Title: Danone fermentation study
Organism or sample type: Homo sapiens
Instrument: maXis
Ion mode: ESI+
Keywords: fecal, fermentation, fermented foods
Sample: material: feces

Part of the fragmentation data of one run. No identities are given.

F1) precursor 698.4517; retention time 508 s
major (over 20%): 87.044	695.977	696.477	698.453
minor (up to 20%): 200.121	287.184	649.420	675.947	695.519	696.550

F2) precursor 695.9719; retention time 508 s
major (over 20%): 87.045	693.483	695.974
minor (up to 20%): 117.071	203.124	229.140	261.171	316.205	675.935	693.999

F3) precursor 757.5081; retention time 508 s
major (over 20%): 757.517
minor (up to 20%): 273.185	389.249	447.297	563.376	747.030	754.034	754.542	755.049	755.540

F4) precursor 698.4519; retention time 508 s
major (over 20%): 87.043	695.975	696.473	698.453
minor (up to 20%): 175.131	200.122	203.131	229.145	287.186	560.514

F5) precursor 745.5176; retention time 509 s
major (over 20%): 115.076	117.091	175.132	186.125	244.167	273.186	331.225	742.492	743.514	745.516

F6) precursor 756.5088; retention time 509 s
major (over 20%): 756.515
minor (up to 20%): 175.131	215.140	244.167	272.177	389.260	447.301	505.328	746.527	754.528

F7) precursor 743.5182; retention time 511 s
major (over 20%): 81.033	117.092	175.134	186.129	215.145	389.256	447.291	740.520	741.499	743.511

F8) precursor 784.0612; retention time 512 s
major (over 20%): 117.091	175.134	215.150	244.168	260.236	589.541	780.513	781.578	782.080	784.069

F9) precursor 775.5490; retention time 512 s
major (over 20%): 117.091	175.132	186.124	233.177	244.170
minor (up to 20%): 99.082	215.149	291.211	302.208	389.264

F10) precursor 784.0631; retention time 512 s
major (over 20%): 117.090	175.132	260.236	588.540	750.591	780.468	781.582	784.071
minor (up to 20%): 243.209	606.544

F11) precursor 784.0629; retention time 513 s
major (over 20%): 117.090	175.132	233.173	260.239	588.531	750.586	781.585	784.067
minor (up to 20%): 273.185	589.549

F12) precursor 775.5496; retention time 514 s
major (over 20%): 117.092	175.132	186.125	215.147	233.174	244.166	273.188	302.209	389.252	505.335

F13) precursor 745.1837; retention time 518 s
major (over 20%): 743.529	745.182
minor (up to 20%): 117.091	157.122	175.133	244.172	467.310	563.377	679.469	743.206

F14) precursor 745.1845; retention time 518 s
major (over 20%): 743.525	745.183
minor (up to 20%): 117.090	175.139	438.295	447.296	467.310	563.376	679.468	743.191

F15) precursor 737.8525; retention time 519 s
major (over 20%): 99.083	117.090	186.125	233.175	447.291	467.306	621.420	679.459	735.444	735.481

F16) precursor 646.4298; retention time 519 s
major (over 20%): 337.106	643.955	644.456	646.429
minor (up to 20%): 99.078	157.121	338.102	623.926	643.435	643.475

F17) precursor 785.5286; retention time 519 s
major (over 20%): 447.299	505.338	783.055	783.573	785.534
minor (up to 20%): 117.091	273.187	563.387	621.421	737.508

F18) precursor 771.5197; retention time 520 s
major (over 20%): 115.075	117.088	175.136	233.175	244.167	273.187	505.338	769.540	771.518
minor (up to 20%): 748.521

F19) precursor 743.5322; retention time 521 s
major (over 20%): 101.097	389.252	467.313	525.346	560.498	621.415	722.550	737.509	741.591	743.527

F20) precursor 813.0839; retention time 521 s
major (over 20%): 117.091	175.133	255.154	809.470	809.593	810.472	810.602	813.089
minor (up to 20%): 233.174	505.359

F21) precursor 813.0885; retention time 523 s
major (over 20%): 117.090	175.133	447.297	505.342	621.422	809.464	813.087
minor (up to 20%): 563.371	737.490	795.535

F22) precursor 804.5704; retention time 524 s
major (over 20%): 117.090	175.132	186.126	215.146	233.174	244.166	273.188	302.209	355.030	621.421

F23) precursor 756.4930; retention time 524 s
major (over 20%): 754.015	754.521	756.495
minor (up to 20%): 87.044	175.133	200.124	229.143	258.165	337.104	753.536

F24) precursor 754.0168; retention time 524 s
major (over 20%): 87.044	203.129	337.107	751.555	754.016
minor (up to 20%): 117.091	733.485	733.987	751.512	752.038

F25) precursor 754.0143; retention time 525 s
major (over 20%): 87.044	203.125	337.104	751.547	754.017
minor (up to 20%): 117.091	258.163	341.191	733.489	752.043

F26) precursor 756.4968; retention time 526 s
major (over 20%): 754.016	754.516	756.495
minor (up to 20%): 87.044	200.121	203.127	287.182	337.104	733.490	733.995

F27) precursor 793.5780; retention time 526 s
major (over 20%): 99.080	108.086	115.074	117.090	157.124	175.133	204.153	233.175	262.195	291.217

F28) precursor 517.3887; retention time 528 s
major (over 20%): 233.114	235.127	515.349
minor (up to 20%): 167.143	195.135	233.091	319.979	337.102	453.256	515.459

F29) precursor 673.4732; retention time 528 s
major (over 20%): 235.157	337.103	337.115	357.278	365.135	411.353	669.932	670.958	671.498	673.472

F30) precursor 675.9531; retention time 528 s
major (over 20%): 337.105	365.138	673.462	675.950
minor (up to 20%): 357.281	358.277	366.144	672.977	673.511	673.968

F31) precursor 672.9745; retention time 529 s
major (over 20%): 87.045	99.079	293.701	357.278	652.423	669.425	669.933	670.450	671.471	672.975

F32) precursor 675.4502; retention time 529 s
major (over 20%): 337.107	365.137	672.972	673.470	675.446
minor (up to 20%): 99.081	206.134	235.163	338.105	357.276

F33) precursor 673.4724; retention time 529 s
major (over 20%): 157.122	357.281	365.137	669.930	670.416	671.449	671.490	673.476
minor (up to 20%): 337.104	670.935

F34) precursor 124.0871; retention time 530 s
major (over 20%): 124.088
minor (up to 20%): 122.669	123.090	124.038

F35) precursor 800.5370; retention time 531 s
major (over 20%): 117.090	186.125	233.173	447.295	621.418	798.062	800.539
minor (up to 20%): 87.043	505.333	563.378

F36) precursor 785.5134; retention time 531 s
major (over 20%): 783.046	783.538	785.511
minor (up to 20%): 87.044	214.137	215.146	365.141	762.501	781.591	782.536

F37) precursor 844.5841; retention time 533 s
major (over 20%): 842.106	842.608	844.583
minor (up to 20%): 117.094	175.132	365.138	447.298	841.236	841.576	841.909

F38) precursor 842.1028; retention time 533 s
major (over 20%): 839.620	842.108
minor (up to 20%): 87.045	117.087	175.134	337.111	365.136	737.503	834.089	840.595

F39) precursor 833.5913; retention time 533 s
major (over 20%): 99.078	117.090	175.133	186.126	215.146	233.176	273.189	634.572	652.594	737.504

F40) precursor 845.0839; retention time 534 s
major (over 20%): 842.102	842.605	845.084
minor (up to 20%): 117.090	175.134	186.125	233.175	841.579	841.901	843.108

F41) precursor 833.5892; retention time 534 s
major (over 20%): 117.091	175.133	186.125	215.149	233.174	244.165	273.189	331.228	447.298	679.464

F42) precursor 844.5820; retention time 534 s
major (over 20%): 842.103	842.607	844.582
minor (up to 20%): 117.093	175.132	215.145	233.174	563.375	841.229	841.597

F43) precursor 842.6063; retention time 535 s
major (over 20%): 117.090	175.132	447.289	621.418	842.605
minor (up to 20%): 186.125	233.177	505.338	839.557	840.127

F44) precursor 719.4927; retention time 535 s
major (over 20%): 719.494
minor (up to 20%): 87.043	99.083	117.091	175.130	233.181	293.704	717.012	717.478	717.526

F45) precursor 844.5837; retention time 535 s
major (over 20%): 842.607	844.582
minor (up to 20%): 117.092	175.133	215.146	233.172	679.458	737.493	841.590	842.107

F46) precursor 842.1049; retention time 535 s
major (over 20%): 117.090	175.133	621.422	842.102
minor (up to 20%): 447.296	563.376	679.459	737.490	839.625	840.144

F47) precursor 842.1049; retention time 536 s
major (over 20%): 842.106
minor (up to 20%): 117.091	175.134	447.296	505.335	563.380	621.418	679.455	839.625	840.132

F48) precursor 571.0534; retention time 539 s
major (over 20%): 571.056
minor (up to 20%): 117.091	273.186	282.284	283.283	284.288	300.303	311.316	312.313	568.569

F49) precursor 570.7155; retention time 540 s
major (over 20%): 283.285	567.578	570.719
minor (up to 20%): 282.279	284.289	299.309	310.312	311.327	312.324	568.574

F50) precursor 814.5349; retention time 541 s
major (over 20%): 812.054	812.566	814.535
minor (up to 20%): 81.032	87.043	88.049	115.078	117.090	273.184	811.615

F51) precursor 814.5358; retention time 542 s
major (over 20%): 812.059	812.559	814.537
minor (up to 20%): 87.044	117.091	337.098	791.543	792.036	792.533	811.615

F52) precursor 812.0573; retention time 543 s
major (over 20%): 87.045	117.093	791.531	792.545	809.583	812.061
minor (up to 20%): 81.032	652.585	792.032	810.087

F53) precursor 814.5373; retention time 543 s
major (over 20%): 812.057	812.562	814.539
minor (up to 20%): 87.044	117.093	145.087	652.589	791.537	792.029	811.618

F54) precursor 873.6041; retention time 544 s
major (over 20%): 871.626	873.603
minor (up to 20%): 99.080	117.091	186.125	563.376	621.424	795.546	870.124	871.125

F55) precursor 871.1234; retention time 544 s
major (over 20%): 117.090	175.132	868.641	871.133
minor (up to 20%): 87.044	186.126	302.717	389.249	593.290	679.458

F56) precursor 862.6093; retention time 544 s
major (over 20%): 81.032	101.097	117.091	175.132	215.147	244.165	273.191	302.211	621.420
minor (up to 20%): 563.386

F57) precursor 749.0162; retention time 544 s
major (over 20%): 117.092	745.510	746.547	749.019
minor (up to 20%): 87.043	157.124	233.176	745.179	745.858	747.503

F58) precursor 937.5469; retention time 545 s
major (over 20%): 935.540	937.547
minor (up to 20%): 175.131	337.108	764.576	765.562	807.421	881.498	882.499	934.658

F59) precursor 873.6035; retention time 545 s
major (over 20%): 871.123	873.604
minor (up to 20%): 99.081	117.089	233.175	244.163	795.539	870.123	870.621	871.628

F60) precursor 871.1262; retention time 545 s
major (over 20%): 117.093	871.123
minor (up to 20%): 175.131	389.250	447.293	563.374	679.470	795.547	868.654	869.154
